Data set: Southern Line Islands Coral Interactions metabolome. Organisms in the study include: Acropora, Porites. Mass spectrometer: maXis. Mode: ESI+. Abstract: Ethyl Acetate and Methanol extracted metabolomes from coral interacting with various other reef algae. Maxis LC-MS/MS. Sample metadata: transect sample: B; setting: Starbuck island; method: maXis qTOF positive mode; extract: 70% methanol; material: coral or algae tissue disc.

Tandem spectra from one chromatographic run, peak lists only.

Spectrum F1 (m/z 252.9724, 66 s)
|mass|RelativeIntensity|
|:-:|:-:|
|100.9521|22|
|126.0984|32|
|134.9402|27|
|145.0843|25|
|151.1225|43|
|152.9509|42|
|156.9620|42|
|166.9636|28|
|178.9183|42|
|188.8879|31|
|195.9137|27|
|198.9254|100|
|199.1446|11|
|199.9273|28|
|214.9360|20|
|216.9357|71|
|218.9353|36|
|234.9496|58|
|236.9474|28|
|237.2368|19|
|243.9172|35|

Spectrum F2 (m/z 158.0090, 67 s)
|mass|RelativeIntensity|
|:-:|:-:|
|95.0594|54|
|97.9570|56|
|102.0531|41|
|104.0553|46|
|106.9603|60|
|106.9899|54|
|115.9741|86|
|116.9724|92|
|118.9805|80|
|124.9718|100|
|125.8482|23|
|132.9959|53|
|133.9801|56|
|136.9359|69|
|137.8714|24|
|143.9860|54|

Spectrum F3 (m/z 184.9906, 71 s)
|mass|RelativeIntensity|
|:-:|:-:|
|52.0426|42|
|94.0145|48|
|97.9679|45|
|98.9625|100|
|114.9567|31|
|115.9637|43|
|116.9546|36|
|116.9731|44|
|120.9547|33|
|124.9746|38|
|126.9680|41|
|127.9762|36|
|128.9599|38|
|129.0163|46|
|130.9519|31|
|133.9780|36|
|140.0772|34|
|156.9712|42|
|158.9673|33|
|164.9817|32|
|174.9845|38|
|182.9773|36|

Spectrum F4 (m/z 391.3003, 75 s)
|mass|RelativeIntensity|
|:-:|:-:|
|127.0299|25|
|149.0227|100|
|150.0211|17|
|186.9181|23|
|222.1030|18|
|229.0229|16|
|232.9341|17|
|247.2484|21|
|250.9047|24|
|282.8727|12|
|288.8965|6|
|291.8234|14|
|292.7557|8|
|300.0474|7|
|319.8926|24|
|323.0651|24|
|345.3410|26|
|389.2802|16|

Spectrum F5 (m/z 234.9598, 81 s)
|mass|RelativeIntensity|
|:-:|:-:|
|109.9159|35|
|126.0248|39|
|130.9792|58|
|151.0395|35|
|152.9559|53|
|159.0889|41|
|159.1190|35|
|166.9612|90|
|168.9744|37|
|171.0467|39|
|172.0060|36|
|174.1032|39|
|174.9130|41|
|183.0795|37|
|184.9722|36|
|185.9182|49|
|193.9603|40|
|194.9566|46|
|196.9376|41|
|198.9342|100|
|200.9246|38|
|207.0267|52|

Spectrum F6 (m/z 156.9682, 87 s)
|mass|RelativeIntensity|
|:-:|:-:|
|74.9324|26|
|88.9473|37|
|100.0722|41|
|101.8782|47|
|108.9913|39|
|115.9690|51|
|116.9614|49|
|116.9796|100|
|118.9262|40|
|120.9249|48|
|122.9469|33|
|124.9695|77|
|128.9551|39|
|133.9806|51|
|134.9402|34|
|134.9795|37|
|139.0072|49|
|142.0841|37|
|142.9835|39|
|154.9586|31|
|154.9884|33|
|155.0850|35|

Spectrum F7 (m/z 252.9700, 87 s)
|mass|RelativeIntensity|
|:-:|:-:|
|117.0669|34|
|140.9145|18|
|182.9959|28|
|183.9150|36|
|197.9415|30|
|198.9297|100|
|199.9178|34|
|200.7996|8|
|200.9152|29|
|206.9808|20|
|216.9403|72|
|217.9227|37|
|217.9432|41|
|218.9287|30|
|234.9478|77|
|235.9519|71|
|236.9529|34|
|252.9739|34|

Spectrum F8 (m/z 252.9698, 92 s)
|mass|RelativeIntensity|
|:-:|:-:|
|77.9831|34|
|93.0788|19|
|100.9521|27|
|132.0748|32|
|135.9896|20|
|136.9126|25|
|138.9603|29|
|167.9165|24|
|182.9905|36|
|198.9297|77|
|199.9093|33|
|199.9289|28|
|200.9322|25|
|202.8978|33|
|209.1195|38|
|209.9205|27|
|215.9293|20|
|216.9367|58|
|218.9198|26|
|234.9505|100|
|235.9471|58|
|252.9676|27|

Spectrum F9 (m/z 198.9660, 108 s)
|mass|RelativeIntensity|
|:-:|:-:|
|116.9291|30|
|116.9764|11|
|120.9511|43|
|128.9483|31|
|134.9425|67|
|138.9493|38|
|139.9472|36|
|140.9568|37|
|150.9586|54|
|156.9623|100|
|157.0667|11|
|157.9662|30|
|158.9682|38|
|166.9584|16|
|174.9698|70|
|174.9845|55|
|175.9674|31|
|176.9788|30|
|184.9450|43|

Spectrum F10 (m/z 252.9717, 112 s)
|mass|RelativeIntensity|
|:-:|:-:|
|119.0500|27|
|120.9556|37|
|130.0015|32|
|134.9379|31|
|135.9525|32|
|138.9627|33|
|147.0762|33|
|156.9745|28|
|174.9998|34|
|180.9255|44|
|185.8991|28|
|193.8854|30|
|198.9322|76|
|200.9548|33|
|201.9492|34|
|216.9354|100|
|217.9286|41|
|218.9383|28|
|234.2452|44|
|234.9477|84|
|235.0501|30|
|235.9511|30|

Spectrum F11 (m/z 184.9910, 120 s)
|mass|RelativeIntensity|
|:-:|:-:|
|46.9964|33|
|97.9707|33|
|98.9650|39|
|100.9561|40|
|101.9504|35|
|102.9799|48|
|114.9339|36|
|115.9719|48|
|116.9505|40|
|116.9727|81|
|118.9676|36|
|120.9423|34|
|125.0545|35|
|126.8930|32|
|126.9646|38|
|133.9800|100|
|135.9431|42|
|142.9822|38|
|156.9727|73|
|166.9584|39|
|174.1109|40|
|174.9865|46|

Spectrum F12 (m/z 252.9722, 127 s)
|mass|RelativeIntensity|
|:-:|:-:|
|115.9626|22|
|119.0439|31|
|130.0105|31|
|133.9778|27|
|136.9265|22|
|144.0863|23|
|152.9557|33|
|156.0755|28|
|167.9217|23|
|170.9867|22|
|172.9992|24|
|181.9473|29|
|183.9070|26|
|197.1442|27|
|198.9274|100|
|199.9318|24|
|209.0763|24|
|214.8805|23|
|214.9389|31|
|216.9409|27|
|217.9373|26|
|234.9502|95|

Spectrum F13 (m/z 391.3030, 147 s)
|mass|RelativeIntensity|
|:-:|:-:|
|125.0925|41|
|149.0238|100|
|161.1312|34|
|193.1157|35|
|201.1325|27|
|204.8387|5|
|238.8767|35|
|250.9047|25|
|252.9170|32|
|253.1481|15|
|260.8986|11|
|271.9239|32|
|279.1126|20|
|292.8749|34|
|297.9137|24|
|304.9422|32|
|306.8185|16|
|315.8791|27|
|316.9802|27|
|318.3423|42|
|318.8788|27|
|348.8674|28|

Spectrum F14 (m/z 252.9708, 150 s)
|mass|RelativeIntensity|
|:-:|:-:|
|105.0668|22|
|122.1053|25|
|130.0764|22|
|131.0817|21|
|151.1006|23|
|154.9760|22|
|155.9165|24|
|158.9231|23|
|168.9265|18|
|168.9679|16|
|173.9299|28|
|182.9313|29|
|189.0247|34|
|198.9265|43|
|199.9139|22|
|208.9228|34|
|216.9380|66|
|218.9409|26|
|223.0532|26|
|234.9512|100|
|236.0031|23|
|236.9458|34|

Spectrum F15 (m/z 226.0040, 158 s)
|mass|RelativeIntensity|
|:-:|:-:|
|98.9608|46|
|107.0077|37|
|115.9283|44|
|115.9604|33|
|116.9699|31|
|117.9536|22|
|118.9631|30|
|120.9511|31|
|127.9670|31|
|128.9664|19|
|138.9695|35|
|148.9794|37|
|156.1302|29|
|156.9718|100|
|166.9559|24|
|169.9472|19|
|173.9298|35|
|176.9827|43|
|184.9666|27|
|186.8935|31|
|197.2280|16|
|198.0619|31|

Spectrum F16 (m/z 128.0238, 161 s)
|mass|RelativeIntensity|
|:-:|:-:|
|116.9334|100|

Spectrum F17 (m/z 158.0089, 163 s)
|mass|RelativeIntensity|
|:-:|:-:|
|87.9347|51|
|97.9590|55|
|110.0703|30|
|114.0820|12|
|115.9681|48|
|116.9247|39|
|118.9675|28|
|124.9701|46|
|133.9786|100|
|134.0746|20|
|139.9498|40|

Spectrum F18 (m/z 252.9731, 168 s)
|mass|RelativeIntensity|
|:-:|:-:|
|74.9031|19|
|104.9281|27|
|112.9200|19|
|120.9030|18|
|130.0037|19|
|131.0907|31|
|138.9579|33|
|148.9163|22|
|150.9146|23|
|166.9584|25|
|174.9825|18|
|177.1283|23|
|180.9071|20|
|185.9288|26|
|195.9137|19|
|198.9246|56|
|199.9265|24|
|200.9267|24|
|216.9396|42|
|218.9416|25|
|234.9495|100|
|235.9449|24|

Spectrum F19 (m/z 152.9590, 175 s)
|mass|RelativeIntensity|
|:-:|:-:|
|116.9317|100|
|132.0176|24|
|134.9416|37|

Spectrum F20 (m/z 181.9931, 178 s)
|mass|RelativeIntensity|
|:-:|:-:|
|57.0584|45|
|116.9355|30|
|118.9413|50|
|120.9521|100|
|122.9688|44|
|126.9693|41|
|130.9517|31|
|133.9745|55|
|134.9428|32|
|136.9731|19|
|138.9696|28|
|140.9593|33|
|152.9532|35|
|158.9606|39|
|166.0902|37|
|174.9865|21|

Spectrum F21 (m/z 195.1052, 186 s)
|mass|RelativeIntensity|
|:-:|:-:|
|108.9496|37|
|109.9010|20|
|112.9622|12|
|122.9445|35|
|128.9617|36|
|133.1036|28|
|135.1042|25|
|138.9515|100|
|156.9712|91|
|158.9680|34|
|164.0036|23|
|169.0194|25|
|174.9725|35|
|176.9745|38|

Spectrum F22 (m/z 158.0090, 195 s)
|mass|RelativeIntensity|
|:-:|:-:|
|97.9570|33|
|115.9685|47|
|116.9320|34|
|116.9765|39|
|120.9403|30|
|133.9825|100|
|134.9393|52|
|134.9726|38|
|135.9432|18|
|136.8987|38|
|138.0609|31|
|152.9506|38|

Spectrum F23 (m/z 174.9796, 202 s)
|mass|RelativeIntensity|
|:-:|:-:|
|116.9323|32|
|116.9827|38|
|120.9463|22|
|124.9899|23|
|128.0704|9|
|138.0185|30|
|138.9364|21|
|138.9530|24|
|139.9472|30|
|140.9614|31|
|156.9617|100|
|157.9558|23|
|159.1663|4|
|170.9578|29|

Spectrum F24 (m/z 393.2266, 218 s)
|mass|RelativeIntensity|
|:-:|:-:|
|149.0240|100|
|150.0235|54|
|248.0219|46|
|261.1107|49|
|270.1282|47|
|271.9106|41|
|273.0310|49|
|276.8593|46|
|281.9227|58|
|282.8960|46|
|295.9141|49|
|296.3286|42|
|297.2269|43|
|298.9106|43|
|301.7079|53|
|323.2295|42|
|326.8789|48|
|328.3380|42|
|340.9277|42|
|352.7854|49|
|355.9026|53|
|360.8951|49|

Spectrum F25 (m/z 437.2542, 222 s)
|mass|RelativeIntensity|
|:-:|:-:|
|130.0558|77|
|177.9344|92|
|178.8595|74|
|191.0576|92|
|251.7596|75|
|255.9232|72|
|274.8625|70|
|288.8928|74|
|299.0619|75|
|301.0029|100|
|302.2196|77|
|306.8565|70|
|313.8375|68|
|324.9672|70|
|331.0627|68|
|333.8171|83|
|342.1009|79|
|346.8106|68|
|353.8664|77|
|368.8827|87|
|378.8654|77|
|420.3413|79|

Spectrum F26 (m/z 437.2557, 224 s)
|mass|RelativeIntensity|
|:-:|:-:|
|136.0719|73|
|148.0480|71|
|164.9226|65|
|173.0122|76|
|181.1347|58|
|199.0181|58|
|227.0420|82|
|270.9629|58|
|276.8956|51|
|287.0218|53|
|298.1368|53|
|324.1640|58|
|332.8651|75|
|334.8544|75|
|337.9281|84|
|343.8461|73|
|345.8365|67|
|360.8610|89|
|362.8638|100|
|373.3497|89|
|390.8799|71|
|405.2104|65|

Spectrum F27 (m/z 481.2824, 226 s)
|mass|RelativeIntensity|
|:-:|:-:|
|169.0482|83|
|260.9180|90|
|273.9331|47|
|306.1357|48|
|334.8293|88|
|336.9084|63|
|367.9587|53|
|374.8284|45|
|384.3404|43|
|388.8643|67|
|394.2599|93|
|397.8288|92|
|398.7900|52|
|404.0818|60|
|404.8224|57|
|405.2069|78|
|408.8489|52|
|417.0147|100|
|426.9375|78|
|476.0102|45|
|479.1811|60|
|479.7041|62|

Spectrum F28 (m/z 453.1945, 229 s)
|mass|RelativeIntensity|
|:-:|:-:|
|130.0650|46|
|175.1131|37|
|232.8581|37|
|248.1095|40|
|263.1145|57|
|263.1390|46|
|277.1247|39|
|292.1465|41|
|293.1441|39|
|307.2579|39|
|321.1250|79|
|334.8729|42|
|338.1488|60|
|344.0108|50|
|364.8802|47|
|370.3755|44|
|401.0905|37|
|407.6624|43|
|424.8343|38|
|431.8493|48|
|436.1533|37|
|451.2456|100|

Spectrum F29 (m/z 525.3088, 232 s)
|mass|RelativeIntensity|
|:-:|:-:|
|153.0075|60|
|160.0365|25|
|165.9160|56|
|224.9149|79|
|261.0561|69|
|306.8428|68|
|308.8857|49|
|321.1223|100|
|332.0524|43|
|375.0401|71|
|395.1771|44|
|413.2674|54|
|427.7436|62|
|429.3876|57|
|439.1845|68|
|468.1910|29|
|484.1648|19|
|489.0119|41|
|516.8665|54|
|522.2197|51|
|522.7975|21|

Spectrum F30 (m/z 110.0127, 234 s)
|mass|RelativeIntensity|
|:-:|:-:|
|98.9604|100|

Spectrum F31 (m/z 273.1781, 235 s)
|mass|RelativeIntensity|
|:-:|:-:|
|124.0085|29|
|134.9472|19|
|143.1275|25|
|161.0908|27|
|170.1108|27|
|174.9077|33|
|184.1137|34|
|185.1185|100|
|186.1225|23|
|189.9370|32|
|190.9395|25|
|191.9392|32|
|198.1236|24|
|198.9374|25|
|201.1749|47|
|208.9153|25|
|213.0464|36|
|216.9368|29|
|234.9515|23|
|243.1283|26|
|251.9051|23|
|255.1534|17|

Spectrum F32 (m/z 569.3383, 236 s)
|mass|RelativeIntensity|
|:-:|:-:|
|201.0225|58|
|261.1783|69|
|268.9813|60|
|322.1285|62|
|378.8464|96|
|383.8448|79|
|386.1332|52|
|390.0031|29|
|391.8488|56|
|393.2132|88|
|412.7496|81|
|413.2633|46|
|413.8502|88|
|430.0850|42|
|466.9818|56|
|476.9353|67|
|487.0158|100|
|488.7699|65|
|495.9155|81|
|496.8068|92|
|548.8168|75|
|551.7583|63|

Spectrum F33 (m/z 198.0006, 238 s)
|mass|RelativeIntensity|
|:-:|:-:|
|106.9894|25|
|114.9513|28|
|120.9542|81|
|122.9503|41|
|127.0033|24|
|128.1137|28|
|133.1018|23|
|134.9405|23|
|134.9706|20|
|135.9458|29|
|136.9269|22|
|138.9600|69|
|140.9593|38|
|152.9532|34|
|156.9605|100|
|157.9639|23|
|158.9661|30|
|174.9803|60|
|175.9863|23|
|177.9774|22|
|194.9014|21|
|198.0007|29|

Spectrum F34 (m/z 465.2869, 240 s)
|mass|RelativeIntensity|
|:-:|:-:|
|156.0683|67|
|163.1080|86|
|172.0974|96|
|200.1460|79|
|204.0080|70|
|211.1510|68|
|217.0834|79|
|240.1060|75|
|281.1850|63|
|297.1621|67|
|301.0726|81|
|333.8687|74|
|337.2461|70|
|339.8633|68|
|340.0358|77|
|353.8596|70|
|353.9570|68|
|357.8809|81|
|363.8282|89|
|412.2842|72|
|424.7896|100|
|427.8018|68|

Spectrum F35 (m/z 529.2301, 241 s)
|mass|RelativeIntensity|
|:-:|:-:|
|111.0562|11|
|136.0755|12|
|229.9971|10|
|260.9182|12|
|265.1289|12|
|277.1326|14|
|277.8111|11|
|292.1441|12|
|294.9294|12|
|306.1046|12|
|321.1205|100|
|322.1254|47|
|338.1485|24|
|349.1096|11|
|385.1371|12|
|399.1840|14|
|414.1748|12|
|414.2558|11|
|484.1839|20|
|485.1942|28|
|501.2238|16|
|507.3054|13|

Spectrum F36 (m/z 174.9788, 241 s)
|mass|RelativeIntensity|
|:-:|:-:|
|106.9934|29|
|110.9303|29|
|115.0494|35|
|118.9285|38|
|120.9360|43|
|120.9535|46|
|122.9471|35|
|134.9404|31|
|138.9478|100|
|139.9453|24|
|141.9752|41|
|156.9613|31|
|158.1915|16|
|158.9610|31|
|159.0915|28|

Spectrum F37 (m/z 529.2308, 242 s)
|mass|RelativeIntensity|
|:-:|:-:|
|136.0736|17|
|149.8896|10|
|248.1086|10|
|260.1040|10|
|277.1408|11|
|278.1395|10|
|321.1224|100|
|322.1227|21|
|338.1502|45|
|348.1321|13|
|349.1057|10|
|377.1403|10|
|395.1833|10|
|396.1237|15|
|401.0191|11|
|430.3289|12|
|451.9101|10|
|480.8820|10|
|484.1851|32|
|486.1970|11|
|491.2332|11|
|495.1567|15|

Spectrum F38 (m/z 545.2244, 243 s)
|mass|RelativeIntensity|
|:-:|:-:|
|127.1086|35|
|152.0699|34|
|175.0553|40|
|248.1089|49|
|277.1346|39|
|278.1361|41|
|292.1467|54|
|321.1240|100|
|322.1338|36|
|337.1056|39|
|338.1370|43|
|338.1570|68|
|374.3047|34|
|424.4819|40|
|426.3415|44|
|427.1624|35|
|433.8788|38|
|433.9534|34|
|455.2079|45|
|485.1381|39|
|500.1817|35|
|501.1554|38|

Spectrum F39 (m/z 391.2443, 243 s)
|mass|RelativeIntensity|
|:-:|:-:|
|111.0792|40|
|149.0207|100|
|150.0261|32|
|155.0827|29|
|181.0921|29|
|213.0466|29|
|251.0437|35|
|252.8476|36|
|264.8422|34|
|264.8713|25|
|265.9965|29|
|268.8804|25|
|272.8439|26|
|277.1743|28|
|293.8945|31|
|323.8851|34|
|331.3712|29|
|333.3997|35|
|334.8914|28|
|336.8830|27|
|354.9049|23|
|372.8928|34|

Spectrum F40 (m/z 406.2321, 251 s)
|mass|RelativeIntensity|
|:-:|:-:|
|105.0404|73|
|139.9712|71|
|143.9934|68|
|212.1616|69|
|256.9469|61|
|265.1079|66|
|275.0611|61|
|293.1683|60|
|304.8314|100|
|319.8894|63|
|322.8652|76|
|328.8509|77|
|332.1907|73|
|333.3925|63|
|333.8833|89|
|338.8698|56|
|361.0054|56|
|362.8760|66|
|372.1861|81|
|390.2002|74|
|404.1822|74|
|404.3143|61|

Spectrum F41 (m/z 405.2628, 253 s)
|mass|RelativeIntensity|
|:-:|:-:|
|122.0923|89|
|140.0796|74|
|164.9230|80|
|189.1017|94|
|203.0257|59|
|217.0806|93|
|261.3011|93|
|262.2253|80|
|303.2282|52|
|304.8628|76|
|310.8800|98|
|318.8829|93|
|333.1202|87|
|347.8762|70|
|349.1060|59|
|354.0583|70|
|361.1758|72|
|365.8966|72|
|374.3550|69|
|381.8826|83|
|387.3042|100|
|393.2178|54|

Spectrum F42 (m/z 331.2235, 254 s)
|mass|RelativeIntensity|
|:-:|:-:|
|126.0070|55|
|135.1116|53|
|151.9902|73|
|156.9523|53|
|171.8339|81|
|173.1382|81|
|174.9711|79|
|189.0906|68|
|211.0411|55|
|216.0671|61|
|223.9640|65|
|228.8515|60|
|241.0569|100|
|254.8741|58|
|269.1678|82|
|269.9226|74|
|271.0028|68|
|276.9095|82|
|282.8630|71|
|286.0925|55|
|301.9055|68|
|329.1939|60|

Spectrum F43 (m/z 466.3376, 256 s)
|mass|RelativeIntensity|
|:-:|:-:|
|103.8646|37|
|145.0963|39|
|158.0843|43|
|159.1139|70|
|199.1447|40|
|209.1340|100|
|227.1742|41|
|253.1988|36|
|306.1147|39|
|316.8491|34|
|329.8799|39|
|337.2957|39|
|353.8181|38|
|355.9629|37|
|372.8195|42|
|378.8581|33|
|388.8720|34|
|412.2809|34|
|413.2937|70|
|422.1556|34|
|423.1768|34|
|446.8636|37|

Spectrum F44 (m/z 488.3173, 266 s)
|mass|RelativeIntensity|
|:-:|:-:|
|120.0773|88|
|195.1151|94|
|220.9330|82|
|247.1015|84|
|252.8728|80|
|277.1080|88|
|283.8445|90|
|305.8780|96|
|315.8899|86|
|332.8672|78|
|335.2920|78|
|340.1384|98|
|352.8568|98|
|361.8679|82|
|388.8918|82|
|394.8270|84|
|397.8685|84|
|400.7759|84|
|407.0399|100|
|412.8874|92|
|428.8428|90|
|446.8605|92|

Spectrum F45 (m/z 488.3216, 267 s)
|mass|RelativeIntensity|
|:-:|:-:|
|156.1029|84|
|167.0819|71|
|196.0112|80|
|196.8369|82|
|232.0690|70|
|279.0294|82|
|295.0383|73|
|316.8631|100|
|336.8935|63|
|348.9305|68|
|350.8889|79|
|351.8216|66|
|357.8954|88|
|362.9626|93|
|393.2051|68|
|393.8605|77|
|405.1785|63|
|410.8431|91|
|414.2834|84|
|431.8243|73|
|458.8453|86|
|470.2906|82|

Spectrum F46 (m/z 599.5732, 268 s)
|mass|RelativeIntensity|
|:-:|:-:|
|135.0560|90|
|140.1445|88|
|166.0880|92|
|169.0328|63|
|275.0742|61|
|291.1543|90|
|352.1283|84|
|352.9879|69|
|374.9211|86|
|406.8234|78|
|409.0303|74|
|409.1471|63|
|423.3592|63|
|462.1818|59|
|470.8138|65|
|484.7701|100|
|486.4236|94|
|486.8495|63|
|488.7793|78|
|490.4440|61|
|491.8335|88|
|505.3168|88|

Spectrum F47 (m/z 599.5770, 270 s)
|mass|RelativeIntensity|
|:-:|:-:|
|157.1021|93|
|247.1050|93|
|265.1082|46|
|289.1475|100|
|380.8178|71|
|389.4382|98|
|436.9443|68|
|437.8185|32|
|450.3339|76|
|477.8148|61|
|487.4035|49|
|506.8262|54|
|516.1123|98|
|517.2433|78|
|519.4910|54|
|533.7641|93|
|550.2318|73|
|582.2451|68|
|597.1846|37|

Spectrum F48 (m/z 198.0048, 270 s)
|mass|RelativeIntensity|
|:-:|:-:|
|100.9544|32|
|106.9894|34|
|115.9693|34|
|116.9272|16|
|119.0893|41|
|120.9524|75|
|122.9494|30|
|138.9655|100|
|139.9643|42|
|140.9500|36|
|143.0040|37|
|156.9643|71|
|158.9761|20|
|168.9657|19|
|174.9736|52|
|175.9757|25|
|176.9937|50|
|177.9828|32|
|181.0977|39|
|183.0744|34|

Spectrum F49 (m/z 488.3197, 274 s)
|mass|RelativeIntensity|
|:-:|:-:|
|135.1160|57|
|185.1183|60|
|272.9588|49|
|285.2007|45|
|315.8685|45|
|332.9090|56|
|335.9482|60|
|350.8741|56|
|368.8793|47|
|371.8670|68|
|376.8222|66|
|376.9390|68|
|392.8245|45|
|413.2687|100|
|414.2877|69|
|428.2831|57|
|428.9053|61|
|429.8374|57|
|429.8663|55|
|445.8795|61|
|447.8465|48|
|486.2726|58|

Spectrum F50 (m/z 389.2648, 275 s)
|mass|RelativeIntensity|
|:-:|:-:|
|149.0245|57|
|167.0307|27|
|199.0326|36|
|226.9375|30|
|233.1136|28|
|250.9145|24|
|257.1415|30|
|259.0953|25|
|266.1492|29|
|271.8882|30|
|275.1139|24|
|287.0965|29|
|307.0769|25|
|310.0977|39|
|311.1396|34|
|321.1544|25|
|328.8797|32|
|331.1866|25|
|336.8925|37|
|339.0896|29|
|361.2815|26|
|387.2383|100|

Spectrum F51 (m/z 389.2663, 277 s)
|mass|RelativeIntensity|
|:-:|:-:|
|101.0584|31|
|119.0806|31|
|133.0880|28|
|153.0965|36|
|161.1088|40|
|207.0729|40|
|220.8978|37|
|232.0120|36|
|244.1354|33|
|253.1360|42|
|261.1049|26|
|292.9062|23|
|299.2143|23|
|310.8590|47|
|322.8905|27|
|325.8730|30|
|329.1977|41|
|331.2122|35|
|350.8780|28|
|362.2661|28|
|364.9151|33|
|387.2357|100|

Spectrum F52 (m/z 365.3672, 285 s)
|mass|RelativeIntensity|
|:-:|:-:|
|127.0412|32|
|140.1405|100|
|141.1438|28|
|167.0717|45|
|210.1051|41|
|211.8571|30|
|215.9323|36|
|226.1734|33|
|252.1959|67|
|255.1281|27|
|262.8989|28|
|282.8862|29|
|284.1630|31|
|304.8797|39|
|307.1568|37|
|309.9818|34|
|319.1633|33|
|321.0078|28|
|323.8813|35|
|336.9193|28|
|354.2376|30|
|363.2088|38|

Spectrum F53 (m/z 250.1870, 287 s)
|mass|RelativeIntensity|
|:-:|:-:|
|100.9542|29|
|100.9782|28|
|109.9868|39|
|121.0301|37|
|142.0154|26|
|144.9574|31|
|148.0167|26|
|154.9934|35|
|156.9122|29|
|161.0530|28|
|188.9810|38|
|191.0359|31|
|192.9775|40|
|198.9140|39|
|198.9317|32|
|204.0164|34|
|207.0267|27|
|209.1283|37|
|216.9394|36|
|220.0966|31|
|234.9534|100|
|239.1753|27|

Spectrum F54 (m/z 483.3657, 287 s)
|mass|RelativeIntensity|
|:-:|:-:|
|118.9957|35|
|149.0233|41|
|184.1205|34|
|214.1723|43|
|227.1405|33|
|252.1327|37|
|254.8898|36|
|296.2329|38|
|302.8744|43|
|311.1639|45|
|337.2646|100|
|347.0892|33|
|348.8751|39|
|357.0904|39|
|371.7175|33|
|380.1843|42|
|391.9356|37|
|393.9043|36|
|405.7840|33|
|436.8271|32|
|458.1297|38|
|481.2747|40|

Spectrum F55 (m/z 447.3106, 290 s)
|mass|RelativeIntensity|
|:-:|:-:|
|107.0841|86|
|147.0884|64|
|158.0814|79|
|159.1141|71|
|208.1912|69|
|232.9314|72|
|237.0932|65|
|249.1364|81|
|266.7763|81|
|273.1762|100|
|282.0870|64|
|288.9037|74|
|316.3820|84|
|319.9749|90|
|331.8209|97|
|333.8252|90|
|345.4155|95|
|350.8075|69|
|371.2652|69|
|387.1005|64|
|428.3496|67|
|445.2415|91|

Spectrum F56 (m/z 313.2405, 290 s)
|mass|RelativeIntensity|
|:-:|:-:|
|125.0949|54|
|154.1572|58|
|156.9772|60|
|157.0994|76|
|164.1622|61|
|177.9030|61|
|184.1037|53|
|185.1183|61|
|212.1154|55|
|212.1446|100|
|212.9683|59|
|213.9075|69|
|227.1655|64|
|251.9181|74|
|252.1772|55|
|254.1914|54|
|255.1252|58|
|260.9150|57|
|284.8549|57|
|292.1129|64|
|296.9098|100|
|308.1871|53|

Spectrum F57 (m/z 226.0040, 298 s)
|mass|RelativeIntensity|
|:-:|:-:|
|93.0674|22|
|95.0828|24|
|98.9600|29|
|100.9263|29|
|100.9522|25|
|101.9492|44|
|104.9833|24|
|107.0861|30|
|114.9554|24|
|120.9520|34|
|138.9633|100|
|152.9535|23|
|156.9718|44|
|161.9358|20|
|161.9814|22|
|166.9561|30|
|174.9854|28|
|184.9723|20|
|185.9236|23|
|211.0931|20|
|213.9249|28|
|223.0891|22|

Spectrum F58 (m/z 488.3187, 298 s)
|mass|RelativeIntensity|
|:-:|:-:|
|131.0704|24|
|133.0833|31|
|135.1138|25|
|164.9178|27|
|231.1698|25|
|265.1047|24|
|273.1136|27|
|283.2481|30|
|311.8280|27|
|392.8245|26|
|410.8506|26|
|412.2812|33|
|413.2621|33|
|414.2719|29|
|419.0660|32|
|422.8474|24|
|428.8561|29|
|433.8333|26|
|446.8472|25|
|470.2889|100|
|485.7785|27|
|486.2919|26|

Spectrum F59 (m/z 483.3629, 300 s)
|mass|RelativeIntensity|
|:-:|:-:|
|116.9293|20|
|160.0369|22|
|191.1287|20|
|195.1015|21|
|199.1507|22|
|201.1584|22|
|241.1992|23|
|250.1649|20|
|301.0280|21|
|319.2457|21|
|320.2422|23|
|337.2533|21|
|339.2621|24|
|354.8191|29|
|366.9101|20|
|378.0767|29|
|385.7860|20|
|386.9676|22|
|392.8312|20|
|406.8157|27|
|412.2825|100|
|413.2934|25|

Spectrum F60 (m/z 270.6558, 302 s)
|mass|RelativeIntensity|
|:-:|:-:|
|95.0867|59|
|107.0861|59|
|113.9823|53|
|118.9785|53|
|124.9903|61|
|128.0123|64|
|140.1032|59|
|158.9234|54|
|158.9585|73|
|172.9105|59|
|187.0980|67|
|188.0821|67|
|192.9086|54|
|197.1082|56|
|199.0888|76|
|200.9325|57|
|210.1891|67|
|216.8988|57|
|226.1168|76|
|244.1396|100|
|253.1382|64|
|264.1885|61|

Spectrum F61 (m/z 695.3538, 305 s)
|mass|RelativeIntensity|
|:-:|:-:|
|307.1533|62|
|346.8851|89|
|360.8991|80|
|385.2226|47|
|437.1848|62|
|452.2271|67|
|477.8008|91|
|504.2520|67|
|511.0189|62|
|516.8214|100|
|522.2199|58|
|528.7351|62|
|552.8201|76|
|561.8889|56|
|572.7877|51|
|585.7165|75|
|586.2320|51|
|589.1560|51|
|594.0552|73|
|598.7554|56|
|618.9048|60|
|625.7916|42|

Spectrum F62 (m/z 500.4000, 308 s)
|mass|RelativeIntensity|
|:-:|:-:|
|104.1063|47|
|144.0627|41|
|175.0712|100|
|217.0660|47|
|226.9407|42|
|232.2000|39|
|267.0203|42|
|283.1009|41|
|297.0663|43|
|297.1693|39|
|300.8967|54|
|300.9865|46|
|307.3736|53|
|318.9398|46|
|321.9148|47|
|323.0586|49|
|359.8569|40|
|365.1318|49|
|406.8478|57|
|419.1111|43|
|486.2615|41|
|489.2066|40|

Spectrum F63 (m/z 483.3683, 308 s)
|mass|RelativeIntensity|
|:-:|:-:|
|117.0885|24|
|147.1173|24|
|200.1544|26|
|211.1422|27|
|237.1543|24|
|245.1562|22|
|250.9112|23|
|279.2059|26|
|280.2579|24|
|301.7878|23|
|303.1828|23|
|317.2321|28|
|319.2333|25|
|334.8622|32|
|337.2539|70|
|338.2536|46|
|370.2493|23|
|378.9203|23|
|390.2550|22|
|412.2849|100|
|413.2834|59|
|450.2783|28|
